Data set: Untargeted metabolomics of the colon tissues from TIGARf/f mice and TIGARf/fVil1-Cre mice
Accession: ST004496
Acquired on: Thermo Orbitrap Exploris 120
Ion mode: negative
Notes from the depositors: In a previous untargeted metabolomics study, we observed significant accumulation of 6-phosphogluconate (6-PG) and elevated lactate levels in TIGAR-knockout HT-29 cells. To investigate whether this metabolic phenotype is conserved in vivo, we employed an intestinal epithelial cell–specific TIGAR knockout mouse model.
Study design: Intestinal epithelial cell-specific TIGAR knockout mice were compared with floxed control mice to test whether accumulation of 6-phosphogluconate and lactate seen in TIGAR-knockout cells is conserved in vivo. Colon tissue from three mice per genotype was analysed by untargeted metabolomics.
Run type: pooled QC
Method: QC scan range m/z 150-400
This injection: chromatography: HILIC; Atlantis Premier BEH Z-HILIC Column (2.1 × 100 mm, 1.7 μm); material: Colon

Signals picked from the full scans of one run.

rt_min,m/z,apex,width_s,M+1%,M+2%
7.84,169.123,3.8e3,11,-,-
7.85,151.051,3.4e3,37,-,-
7.85,240.161,3.3e3,24,-,-
7.86,216.082,1.1e4,2,-,-
7.86,230.085,3.3e3,4,-,-
7.87,217.066,8.0e3,4,-,-
7.87,172.050,4.8e3,5,-,-
7.87,162.042,4.3e3,22,-,-
7.87,197.045,3.4e3,3,-,-
7.87,367.953,3.3e3,4,-,-
7.87,181.009,1.3e4,124,-,-
7.87,159.019,3.6e3,4,-,-
7.87,166.062,3.1e3,13,-,-
7.88,310.972,9.3e3,90,-,-
7.88,393.978,3.3e3,27,-,-
7.89,168.982,1.9e4,6,-,-
7.89,174.030,4.1e3,3,-,-
7.89,265.930,3.3e3,7,-,-
7.89,185.112,3.8e3,22,-,-
7.89,368.222,3.8e3,14,-,-
7.93,186.008,4.2e3,11,-,-
7.93,200.174,3.2e3,9,-,-
7.94,255.251,3.4e3,25,-,-
7.95,176.058,3.5e3,22,-,-
7.96,169.027,4.8e3,20,-,-
7.96,155.071,3.6e3,17,-,-
7.96,224.934,3.6e3,8,-,-
7.96,206.155,3.4e3,47,-,-
7.96,168.981,2.1e4,15,-,-
7.96,216.082,1.1e4,2,-,-
7.96,172.050,6.2e3,10,-,-
7.96,156.019,6.0e3,3,-,-
7.96,174.030,3.5e3,3,-,-
7.99,256.934,4.1e3,58,-,-
7.99,240.965,3.2e3,17,-,-
8.00,173.082,3.4e3,23,-,-
8.03,171.958,9.0e3,141,-,-
8.03,224.979,4.4e3,16,-,-
8.03,255.215,3.3e3,15,-,-
8.03,157.039,1.2e4,3,-,-
8.03,228.069,9.2e3,5,-,-
8.03,174.982,8.7e3,5,-,-
8.03,158.035,7.8e3,3,-,-
8.03,156.019,6.0e3,1,-,-
8.04,288.979,1.2e4,9,-,-
8.04,184.984,1.2e4,4,-,-
8.04,217.066,9.5e3,3,-,-
8.04,160.026,8.0e3,8,-,-
8.04,204.069,7.7e3,6,-,-
8.04,158.047,4.2e3,55,-,-
8.04,230.085,3.7e3,9,-,-
8.05,192.959,3.6e3,67,-,-
8.05,188.985,3.5e3,10,-,-
8.05,187.048,3.2e3,3,-,-
8.05,222.158,3.2e3,5,-,-
8.06,229.064,5.0e3,8,-,-
8.07,264.016,5.3e3,107,-,-
8.07,260.915,3.5e3,22,-,-
8.08,285.923,3.7e3,12,-,-
8.08,209.004,3.2e3,13,-,-
8.08,381.231,3.1e3,6,-,-
8.08,208.098,3.2e3,4,-,-
8.09,218.958,4.1e3,80,-,-
8.09,387.893,3.9e3,44,-,-
8.09,302.939,3.2e3,7,-,-
8.12,308.866,3.4e3,11,-,-
8.15,156.019,7.1e3,5,-,-
8.15,168.031,4.8e3,69,-,-
8.15,217.960,3.8e3,52,-,-
8.15,166.014,3.5e3,12,-,-
8.15,384.959,2.8e4,2,-,-
8.15,285.950,5.1e3,67,-,-
8.15,153.992,4.8e3,92,-,-
8.15,229.064,4.7e3,3,-,-
8.15,224.979,3.4e3,4,-,-
8.16,216.082,1.3e4,4,-,-
8.17,393.979,4.3e3,5,-,-
8.22,164.978,3.3e3,21,-,-
8.22,180.066,3.2e3,4,-,-
8.25,388.939,6.0e3,64,-,-
8.25,159.019,3.7e3,2,-,-
8.25,173.035,3.4e3,2,-,-
8.26,174.982,9.1e3,4,-,-
8.26,156.019,8.0e3,7,-,-
8.26,206.005,5.3e3,92,-,-
8.26,162.042,3.9e3,4,-,-
8.26,168.966,3.6e3,4,-,-
8.26,174.030,3.4e3,3,-,-
8.26,231.175,3.4e3,7,-,-
8.26,365.267,3.3e3,13,-,-
8.26,211.097,3.2e3,13,-,-
8.27,200.973,9.1e3,108,-,-
8.27,224.041,3.5e3,8,-,-
8.27,169.014,4.0e3,2,-,-
8.27,162.982,3.7e3,3,-,-
8.28,288.979,1.5e4,4,-,-
8.28,227.074,1.5e4,4,-,-
8.28,157.039,1.2e4,4,-,-
8.28,231.069,1.0e4,9,-,-
8.28,217.066,9.4e3,4,-,-
